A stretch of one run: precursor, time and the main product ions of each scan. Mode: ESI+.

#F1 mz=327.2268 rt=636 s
97.0716 11
115.9598 8
119.0970 8
124.0876 7
128.0648 8
135.1122 7
142.0853 8
145.0672 7
155.0863 8
175.1270 7
181.1545 7
197.1324 7
211.1488 7
223.8674 6
227.1389 7
230.8689 7
233.8898 7
238.8786 8
240.2572 9
242.1295 7
280.2689 7
282.2724 7
283.0912 8
284.2979 7
285.1854 7
285.2294 6
312.1975 7
327.2293 100

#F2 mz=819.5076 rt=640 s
95.0843 10
97.0990 13
109.0989 10
111.1200 8
123.1147 9
151.1485 9
198.9724 48
200.9801 7
237.1877 8
259.2064 8
265.2509 12
277.2092 8
299.0077 9
313.2659 7
327.2337 9
339.2891 16
365.1971 9
511.2729 7
530.2648 7
555.4013 7
583.9313 8
603.5292 39
604.5347 24
642.4342 9
691.2408 7
715.3941 7
739.5188 7
819.5042 100

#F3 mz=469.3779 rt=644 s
104.9717 6
107.9662 10
121.0661 7
141.0069 6
150.9775 6
161.0010 6
162.9743 8
168.0400 6
176.0305 6
188.9962 7
234.0845 8
241.0482 7
243.1482 6
257.2738 6
276.0190 7
277.1462 6
278.1498 7
279.8398 6
282.1288 7
287.1818 17
295.1090 7
304.0366 7
337.1353 7
343.2027 7
352.1273 6
421.3534 6
467.5458 10
469.3783 100

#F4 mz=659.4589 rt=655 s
89.0616 7
97.0676 8
130.0564 5
147.1141 6
186.1268 6
206.0614 7
213.1405 7
223.0205 6
233.0484 5
272.1685 6
299.2412 6
305.1361 6
323.1800 5
327.2280 5
335.1489 6
341.0700 5
343.2061 5
365.1341 5
402.2666 6
419.2562 7
427.1669 6
455.0934 5
534.0336 5
549.4628 5
641.6932 6
645.4095 5
657.4862 9
659.4598 100

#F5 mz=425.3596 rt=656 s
90.9778 18
122.1027 15
130.9998 30
140.9926 15
142.9987 23
145.0139 37
147.0177 17
157.0126 15
161.1295 15
170.9927 33
171.0110 31
173.0113 25
173.0445 15
174.9895 17
176.9839 35
179.0105 17
182.9970 15
184.9984 17
189.0025 15
198.9978 17
213.0412 23
227.0328 16
243.0582 18
288.0219 16
303.1171 15
341.1996 32
375.1707 17
425.3559 100

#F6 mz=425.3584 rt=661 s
132.9934 11
140.0008 11
152.9947 35
153.0209 11
156.9845 11
170.9969 15
172.9208 20
173.0103 24
177.0057 12
179.0344 14
186.9989 18
189.0079 17
190.0305 12
197.0834 13
199.0037 21
201.0179 18
205.0141 12
213.0438 19
215.0359 14
217.0470 21
237.1190 26
255.1008 16
270.9501 14
339.1806 11
341.1931 26
359.2123 17
379.2244 17
425.3564 100

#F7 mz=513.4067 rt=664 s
97.0993 12
107.9640 12
112.9926 10
137.1437 11
146.1224 15
159.9986 11
187.0037 11
187.0907 11
212.0797 9
236.2118 10
256.2512 27
257.2646 11
269.0946 11
280.9945 9
283.0642 9
283.2509 15
287.0949 9
294.9550 13
297.1576 11
300.1634 10
331.1905 11
343.2355 11
353.1946 11
357.1354 11
386.7043 12
391.0121 10
509.6107 11
513.4078 100

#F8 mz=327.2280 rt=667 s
115.9650 14
116.9740 22
117.9608 15
126.9704 17
192.8748 25
202.8635 19
210.8834 34
215.8883 44
216.8903 14
217.8865 16
218.8810 11
220.8745 22
222.8599 20
223.8613 11
228.8967 24
230.8676 13
231.8735 10
233.8982 38
236.9022 17
238.8766 14
243.8811 11
251.9113 10
255.1006 10
256.8786 12
261.8886 14
263.8887 13
325.2174 18
327.2288 100

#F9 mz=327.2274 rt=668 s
115.9654 21
116.9715 30
126.9680 19
142.0165 11
144.9331 13
185.8796 13
210.8821 14
212.8810 12
215.8901 50
217.8785 31
220.8676 29
222.8666 13
228.8928 18
230.8644 16
230.8730 22
232.8692 12
233.9028 28
236.8845 15
238.8765 20
240.8686 33
243.8819 43
245.8730 15
251.9101 19
256.8834 19
256.9072 11
261.8951 13
325.2086 20
327.2277 100

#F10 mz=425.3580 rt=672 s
116.9709 22
130.9970 19
142.9973 15
154.9996 16
155.0517 16
156.9803 19
158.0260 16
158.9976 17
165.0178 23
167.0397 18
170.9931 26
172.9892 26
173.0134 21
175.0013 48
176.9824 18
178.9872 17
184.9898 15
185.0117 24
185.0362 16
187.0001 20
189.0036 27
202.0260 19
227.0539 19
241.0661 17
335.1564 17
339.1697 16
359.2061 20
425.3576 100

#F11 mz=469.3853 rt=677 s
83.0874 8
159.0094 7
163.0528 8
167.0390 7
170.9933 9
185.0079 7
188.0435 7
189.0016 8
193.0454 8
195.0666 8
197.0512 7
199.0059 7
200.9995 16
203.0195 7
205.0497 8
215.0557 7
222.0182 7
227.0538 7
248.0981 7
253.0771 8
273.1005 8
304.0467 7
314.1389 7
336.1479 8
340.2020 8
341.1715 7
384.7835 7
469.3819 100

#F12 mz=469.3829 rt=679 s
89.0560 9
111.8966 8
128.9706 9
140.9950 8
141.0729 8
156.0188 8
174.9942 7
176.9868 13
181.0126 8
185.0134 13
189.0261 8
191.0145 11
196.0676 8
197.0652 9
198.9981 7
199.0262 14
216.0231 7
221.1365 9
237.0803 8
241.0603 7
298.1385 7
307.8958 7
327.2222 9
329.2003 8
341.1862 12
358.1889 7
467.5277 8
469.3819 100

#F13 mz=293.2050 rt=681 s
87.0360 8
107.0839 6
115.9633 100
116.9708 11
117.9587 79
119.9507 15
120.0794 9
125.9567 7
131.0785 7
133.9317 12
133.9735 22
135.9614 7
137.0925 12
151.1142 8
153.1319 14
172.0001 7
185.9668 8
190.1345 8
212.9548 11
220.0854 7
221.8761 7
226.8632 9
229.9527 25
247.9629 21
259.0974 7
266.1453 9
273.1696 7
291.2186 11

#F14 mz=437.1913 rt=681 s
85.1016 13
116.9826 11
126.9805 12
149.0200 10
150.0628 12
158.9944 16
171.0551 12
172.9893 11
173.0113 17
174.9943 28
181.0538 16
186.0562 13
187.0012 14
199.0794 10
201.0494 11
202.0238 10
207.0241 12
214.2526 11
217.0410 11
234.9396 10
267.1222 10
276.1078 10
303.1223 11
309.1246 10
313.1712 18
332.1932 17
394.3997 10
437.1874 100

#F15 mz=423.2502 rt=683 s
131.0008 42
142.9964 75
144.9929 43
145.0157 44
153.0238 47
158.9782 47
167.0080 43
170.9934 40
172.9893 44
173.0117 53
174.9884 100
181.0501 52
185.0113 65
187.0275 51
189.0090 77
191.0006 41
199.0006 62
199.0212 53
201.0361 48
223.1017 47
243.0860 48
255.0879 50
321.1412 50
322.1575 47
335.1488 39
341.1940 50
361.1949 47
377.2154 49

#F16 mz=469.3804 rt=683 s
153.0196 9
159.0118 8
160.9832 6
170.0349 8
172.9922 6
174.9980 6
176.9810 7
183.2068 7
185.0111 6
189.0015 7
197.1015 6
199.0241 10
200.9952 11
201.0236 9
201.1602 7
203.0169 8
206.0813 6
221.0301 7
229.0029 6
253.0638 6
298.3341 6
301.1629 6
302.1572 6
315.9136 6
384.9513 7
390.9728 8
427.0847 9
469.3823 100

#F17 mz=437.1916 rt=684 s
128.9863 15
149.0273 18
153.0212 14
168.0398 13
170.9962 13
177.0101 14
183.0427 15
184.1901 14
184.9843 25
188.9523 19
189.0051 18
199.0249 13
228.9335 14
230.9366 15
233.0726 13
267.1136 15
267.1450 13
267.9481 17
299.1311 15
303.1236 25
309.1282 15
313.1660 26
321.1572 14
332.1969 13
335.1743 14
368.2037 14
435.1674 27
437.1905 100

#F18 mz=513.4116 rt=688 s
124.0875 11
165.0896 9
172.0313 9
174.0604 9
186.0779 9
195.0223 12
195.1195 9
207.9947 9
241.9375 10
245.1137 8
256.0538 9
256.2643 25
257.2544 8
283.2677 17
299.0966 9
306.1263 9
317.0769 9
321.2281 9
344.2120 8
349.1492 9
354.8288 8
361.0111 9
379.1272 10
427.2488 9
429.0585 8
508.4221 8
511.8387 9
513.4085 100

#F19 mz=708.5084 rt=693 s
383.1407 7
439.1994 14
440.1980 6
495.2627 71
496.2676 22
497.2644 5
551.3223 100
552.3270 34
552.3951 5
553.3286 9
607.3860 80
607.5273 7
608.3929 30
609.3917 9
663.4506 70
664.4443 27
664.5894 4
665.4565 10

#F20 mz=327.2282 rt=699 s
95.0881 10
98.9658 14
115.9629 11
144.1015 9
176.9836 9
192.8727 11
203.8602 14
210.8822 25
212.8822 13
215.8860 25
216.8867 13
217.8827 21
220.8652 27
227.0108 12
228.8937 13
230.8663 25
232.8669 14
233.8976 21
235.8968 11
236.1385 10
238.8783 25
240.8813 12
244.8781 10
245.8784 17
252.9043 11
261.8944 25
325.2127 17
327.2294 100

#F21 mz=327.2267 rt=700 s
100.9559 11
116.9724 14
128.9953 9
136.0100 10
174.9935 11
192.8735 14
203.8871 18
210.8868 33
214.1514 9
215.8879 31
216.8898 10
220.8661 22
228.8932 19
230.8669 16
232.8670 21
233.8973 36
235.8915 16
237.8858 12
238.8754 13
243.8839 22
251.9118 18
256.8880 13
261.8880 10
261.9333 10
262.8869 12
264.8959 9
325.2114 31
327.2263 100

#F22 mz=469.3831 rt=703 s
132.9901 11
142.0780 9
170.9926 15
174.0132 15
174.9874 16
176.9994 9
177.9819 10
181.0526 10
184.9861 9
185.0274 8
188.0352 8
189.0101 16
194.9390 12
195.0739 9
213.0417 8
215.0456 9
235.0431 10
245.0640 10
252.1249 8
275.1738 9
293.0939 10
301.1331 9
332.1025 9
339.1632 8
383.2525 8
447.2442 10
463.0315 8
469.3813 100

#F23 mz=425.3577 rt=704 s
115.9640 25
116.9792 17
140.9925 18
142.9955 22
151.0945 15
155.0390 19
158.9911 18
167.0363 19
173.0019 24
174.9884 24
176.9881 43
181.0512 35
184.9836 24
185.0088 17
186.9772 18
187.0131 23
189.0074 36
193.0011 24
193.0194 18
193.0480 18
195.0699 18
198.9993 26
199.0243 28
213.0351 24
226.0434 19
342.1951 18
359.2039 16
425.3565 100

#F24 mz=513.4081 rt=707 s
128.9727 8
141.0727 7
150.1040 9
211.0964 8
223.0410 10
225.9657 11
243.0021 7
256.2599 10
258.2690 13
260.1347 8
261.0492 6
262.9637 9
264.9271 6
279.1347 7
283.2619 27
285.2754 8
289.7784 9
318.7832 8
324.9006 9
343.2185 6
374.2390 8
397.2347 6
413.2430 8
443.1296 8
443.2007 6
467.3957 8
477.3667 8
513.4076 100

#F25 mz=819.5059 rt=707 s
124.9345 15
176.9887 12
177.0310 11
198.9736 70
216.9867 13
233.0815 12
247.2376 13
268.9248 15
272.0927 11
315.1788 12
321.2350 11
327.2236 10
329.2180 12
339.2951 11
365.1431 11
437.1703 11
463.2166 20
502.1707 11
515.2454 14
515.2875 21
521.3846 14
537.2466 12
537.2595 17
603.5110 20
604.5378 12
651.3864 11
699.0165 14
819.5098 100

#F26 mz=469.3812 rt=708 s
109.1008 12
142.0021 14
151.1556 10
153.0212 11
167.0466 12
171.1044 11
172.0000 10
174.9877 12
183.1797 11
185.0154 12
189.0013 10
194.9723 13
195.0667 12
196.0312 13
200.0241 10
219.1132 12
225.9359 10
243.0663 13
265.0793 10
283.1208 11
301.2076 16
321.1923 11
341.2165 10
342.1648 10
394.9878 11
403.1917 10
466.5222 11
469.3799 100

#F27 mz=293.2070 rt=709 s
74.9393 9
78.9281 8
85.9361 12
95.0861 9
98.9626 9
115.9636 100
116.9695 10
117.9024 11
117.9587 68
119.9546 16
122.0763 9
125.9901 8
126.9670 8
133.9753 9
134.9754 9
135.9752 10
153.9371 10
189.1626 9
190.0850 9
204.9641 10
211.9442 12
218.0200 8
229.9508 19
231.9552 20
247.9677 14
265.1149 8
268.1692 8
293.2084 8

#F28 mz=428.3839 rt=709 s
120.9675 11
139.0051 11
170.9960 12
177.0084 12
181.0258 12
181.0552 13
184.0416 13
184.9759 10
185.0245 11
187.0026 19
188.1497 11
191.0051 13
195.0278 10
199.0279 16
203.0213 14
205.0182 10
234.1814 10
239.0921 10
277.1094 13
290.1508 11
306.9196 10
319.0513 11
343.1764 11
345.2009 10
381.9597 11
385.2357 10
426.3658 15
428.3823 100

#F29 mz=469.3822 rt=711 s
93.0694 10
95.0803 6
98.9700 10
138.9982 6
154.9995 6
156.0431 7
159.0094 6
170.9932 6
174.9874 6
176.9853 8
187.0047 6
187.0363 6
191.1060 7
203.0139 6
209.0137 7
215.0417 6
216.0464 7
250.1090 6
276.3292 7
289.2173 6
299.1173 6
301.2130 10
306.2377 6
332.1823 7
343.1618 6
364.2210 6
397.8336 7
469.3861 100

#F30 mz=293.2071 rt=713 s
97.9509 9
98.9599 21
103.0599 13
115.9632 100
116.9762 11
117.9585 81
119.0926 14
119.9533 25
121.9620 10
125.9835 11
133.9750 19
135.9703 11
151.9828 10
154.9649 10
159.0195 14
167.1212 11
183.0104 10
183.0750 11
185.0977 11
191.1362 13
210.0899 17
211.9475 29
229.9560 31
247.2003 9
247.9705 18
254.1047 9
278.1860 10
291.2695 10

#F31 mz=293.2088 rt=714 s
76.9313 11
90.9766 12
98.9642 10
105.0714 15
107.9743 9
110.1018 9
115.9641 100
116.9701 20
117.9593 65
118.9640 23
119.9567 19
133.9733 12
135.9723 10
145.9734 12
147.9590 11
149.1194 10
158.9542 10
158.9843 11
178.9883 9
206.1811 10
213.9384 9
222.9817 9
227.1446 11
229.9498 40
231.9601 10
247.9821 11
263.1830 10
290.2762 11

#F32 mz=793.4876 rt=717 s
97.0870 8
111.1218 6
135.1188 8
149.1363 6
157.1000 7
167.1107 6
176.9871 11
179.1664 7
195.0009 100
197.0789 6
198.9732 46
216.9798 7
247.2562 6
265.2461 8
266.2527 16
314.2689 6
335.2575 6
362.2014 6
401.2540 6
421.2218 7
425.1063 7
515.2681 9
577.5175 12
603.5267 39
604.5283 29
625.5125 16
791.4249 8
793.4883 71

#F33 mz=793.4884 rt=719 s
109.1028 7
111.1198 8
123.1126 7
147.1091 6
163.1465 7
195.0004 100
198.9714 23
199.0164 7
199.9785 12
216.9849 10
228.9425 6
265.2498 9
313.2667 9
327.2270 8
340.2551 6
384.9469 6
401.6524 7
412.1897 6
413.1952 8
511.2429 10
515.2673 8
524.4755 9
577.5231 10
603.5267 28
604.5367 18
625.5120 15
785.4698 7
793.4856 66

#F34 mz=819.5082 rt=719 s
124.0320 12
176.9887 11
194.9972 8
198.9732 93
200.0592 8
216.9823 17
234.9922 11
255.0717 13
343.2131 8
345.2230 8
351.2543 10
405.2857 8
407.3251 10
437.2066 9
444.1469 8
447.2481 8
463.2061 9
481.2354 8
515.2721 21
516.2684 8
538.2211 8
603.5124 13
641.4910 9
685.4141 11
685.4505 8
689.3331 10
754.4460 8
819.5012 100

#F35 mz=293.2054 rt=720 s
97.9685 8
98.9665 8
115.9638 100
116.9655 9
117.9596 69
118.9580 8
119.9529 19
121.0702 10
133.9741 19
135.9682 8
151.1286 9
167.0850 9
187.9588 7
192.1514 11
195.9643 9
211.0992 10
211.9479 31
216.9822 9
223.0775 7
229.9569 19
231.9418 8
234.1904 7
239.8856 8
242.0455 7
247.9694 20
249.9673 7
278.1393 7
291.2672 7

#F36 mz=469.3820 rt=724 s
116.9911 9
125.0057 10
126.9781 10
140.9948 8
151.1091 8
156.9982 7
174.9820 15
189.0112 10
190.9997 10
195.0749 8
197.1291 8
198.9991 8
199.0249 9
201.0219 11
203.0147 7
211.0183 7
215.0306 7
228.0741 7
233.1330 10
241.0681 8
242.0517 8
263.0829 8
285.1176 8
323.1980 7
341.1798 10
393.2907 9
467.2613 11
469.3807 100

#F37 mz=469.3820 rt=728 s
98.9725 8
105.9800 10
111.0821 9
124.0830 8
126.8729 8
164.9951 8
168.9764 10
169.1030 8
176.9849 17
178.9856 10
185.0121 12
186.0886 9
188.9947 8
199.0316 18
241.0786 8
261.1175 8
301.1420 9
301.1982 8
327.2507 14
339.1823 8
340.1845 8
364.1109 8
367.2391 9
424.0953 8
429.1696 8
444.3985 9
467.4019 8
469.3817 100

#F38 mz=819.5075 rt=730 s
168.0499 10
198.9740 70
216.9835 8
256.9512 9
259.1288 9
263.1375 8
265.2638 11
307.1074 9
311.2912 8
313.1949 10
327.2419 10
377.2673 9
413.1828 11
422.2340 9
439.2131 8
463.2277 9
489.3534 16
515.2698 20
603.5196 8
683.4271 9
706.2873 8
731.1135 10
746.4573 9
753.5722 9
754.4728 9
771.5762 9
801.5279 9
819.5064 100

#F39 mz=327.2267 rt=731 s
100.0749 7
115.9783 7
116.9672 12
117.9595 13
118.9660 8
126.9846 8
174.0128 6
174.9805 7
192.8692 9
200.8951 7
202.8746 9
210.8832 14
215.8871 28
217.8844 11
220.8654 10
228.8828 10
230.8720 9
233.8946 26
235.8907 7
238.0784 7
238.8757 17
240.8758 8
243.8824 9
245.8763 17
251.9129 12
260.8754 7
325.2138 13
327.2267 100

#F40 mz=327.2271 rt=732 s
115.9630 15
116.9725 8
118.9643 7
126.9671 8
166.9846 7
171.1925 9
180.0907 8
192.8748 10
194.1069 6
194.8789 7
202.8617 8
204.8601 10
215.8853 16
216.8875 8
220.8634 18
228.8930 8
230.8677 6
232.8506 10
233.8991 15
242.8728 7
243.8858 9
245.8756 7
256.8889 9
261.8898 10
263.9062 7
279.9056 7
325.2106 7
327.2277 100

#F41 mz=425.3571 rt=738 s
108.0133 13
116.9709 12
133.0976 12
158.9931 15
159.0112 13
169.0216 18
170.9888 19
174.9856 15
181.0486 23
184.9830 17
185.0097 28
189.0012 16
189.0502 13
197.0581 16
198.9987 20
202.0516 12
203.0183 32
217.0345 21
222.0828 13
223.1059 14
225.0370 22
233.0388 13
235.0914 19
237.0857 13
255.0852 12
257.1008 18
341.1958 12
425.3596 100

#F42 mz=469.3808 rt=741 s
121.0262 8
131.0007 10
131.0846 7
143.0007 7
170.9818 7
174.9962 7
181.0467 9
183.1846 9
185.0116 10
197.0617 14
202.0232 9
213.0438 8
215.0098 7
227.7495 8
247.0339 7
273.1193 7
277.0789 7
283.1268 7
299.9661 7
301.2117 7
303.1071 7
337.1621 14
361.2140 7
366.2370 8
400.1789 7
421.2373 7
427.3626 7
469.3811 100

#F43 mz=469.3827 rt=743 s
98.9743 9
115.9612 7
137.1293 7
139.1338 8
140.0636 8
150.9794 9
151.0111 8
155.0536 7
170.9975 6
175.0107 9
176.9887 13
188.9981 9
200.9934 7
201.0272 7
205.0110 6
207.1694 7
211.0152 6
225.0398 8
235.0944 7
239.0578 7
257.1039 6
263.8504 7
283.1103 7
300.1971 8
335.1466 8
339.1847 7
361.1871 7
469.3772 100

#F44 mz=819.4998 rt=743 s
179.9093 8
198.9741 59
199.9706 15
217.9932 8
274.1816 11
293.1307 10
301.2104 8
327.2238 9
339.0383 12
350.2672 8
366.1041 8
374.9425 10
399.2333 9
407.2122 8
437.1992 8
475.2749 8
493.2699 8
516.2676 10
527.3329 12
537.2581 15
603.5173 14
604.5358 12
617.4038 8
661.4608 9
775.9325 10
816.0325 9
816.7766 9
819.5049 100

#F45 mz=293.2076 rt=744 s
76.9302 15
109.1068 12
115.9621 100
116.9691 20
117.0592 12
117.9582 61
119.9501 19
121.9553 10
122.0717 9
124.1204 13
128.9612 10
133.9739 23
135.9632 11
158.9649 11
165.0867 11
175.1527 10
190.1587 10
194.1873 10
205.1033 10
211.9461 29
225.1355 10
227.1354 11
229.9562 22
231.9508 12
247.2091 9
249.9607 15
264.1056 10
277.1222 9

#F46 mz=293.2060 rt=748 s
84.0174 9
115.9635 100
116.9707 9
117.9603 43
118.9621 9
119.9541 10
119.9723 8
121.1050 9
131.0621 8
132.9646 7
133.9735 21
135.9749 13
136.0862 9
137.0921 7
153.0773 7
211.9461 12
216.8705 8
217.8757 7
222.8832 7
225.1234 12
229.9554 9
230.1768 7
238.0936 7
247.9783 11
250.1774 8
254.2890 10
254.9601 7
279.1773 8

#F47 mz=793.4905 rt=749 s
79.0516 7
81.0667 5
95.0858 7
109.1130 5
139.1150 5
149.1337 5
151.1528 5
169.1595 5
195.0020 100
195.0384 5
195.1717 5
196.0029 5
198.9716 34
199.9649 5
216.9846 5
342.2189 5
345.1928 5
415.1564 5
511.2248 9
516.2855 5
537.2198 5
603.5306 33
604.5392 10
619.4204 5
625.5091 9
791.4943 5
791.5747 5
793.4929 52

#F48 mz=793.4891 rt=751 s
81.0756 6
95.0780 5
109.1048 7
123.1147 5
149.1308 5
151.1439 6
195.0009 100
195.0494 6
198.9713 37
199.0114 5
200.9763 6
216.9848 8
248.1911 5
265.2538 5
266.2416 6
339.2957 7
343.2242 8
413.1659 6
489.2997 8
515.2469 7
577.5103 8
578.5079 10
603.5293 38
604.5326 16
625.4981 9
626.4748 5
769.3677 5
793.4816 43

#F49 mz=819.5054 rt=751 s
97.1005 10
99.0850 13
111.1111 7
129.1191 7
131.0370 9
172.9915 7
176.9909 10
181.9491 6
198.9734 53
209.1825 7
216.9857 7
328.2238 8
340.2791 7
343.2269 8
351.2572 8
361.1422 8
373.2401 8
405.2607 7
515.2858 10
516.2565 8
537.2419 9
541.0318 7
577.5146 7
603.5287 10
603.5399 15
604.5286 8
753.4835 14
819.5056 100

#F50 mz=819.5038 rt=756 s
124.9365 11
134.8275 11
153.1238 11
186.9975 10
198.9065 12
198.9734 74
209.0215 10
216.9838 13
235.0880 10
343.2157 10
357.1152 9
374.2995 11
425.3881 11
441.2056 9
447.0745 9
474.1526 9
490.9409 12
537.2407 10
550.2855 9
551.1951 11
595.3190 9
603.5135 9
603.5441 13
661.4430 9
685.4641 9
815.0663 13
817.6163 13
819.5030 100

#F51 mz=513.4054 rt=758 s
145.0210 11
147.0773 9
205.0915 11
217.0459 9
238.1670 11
256.2637 9
257.2660 9
275.2882 11
283.2685 23
284.2515 10
295.1689 11
311.2905 9
318.7982 11
325.2186 14
328.2210 10
329.1953 9
353.2193 12
376.1245 11
397.1504 9
407.3159 10
425.1052 10
426.1850 11
431.1717 9
447.9701 9
475.8681 11
511.0231 9
511.3647 13
513.4054 100

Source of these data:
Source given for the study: environmental samples
Instrument: maXis
Preparation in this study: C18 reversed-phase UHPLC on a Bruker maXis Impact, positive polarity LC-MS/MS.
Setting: cave
Material: bacterial isolate
Title: Cave Bacteria Metabolic Profiling
Repository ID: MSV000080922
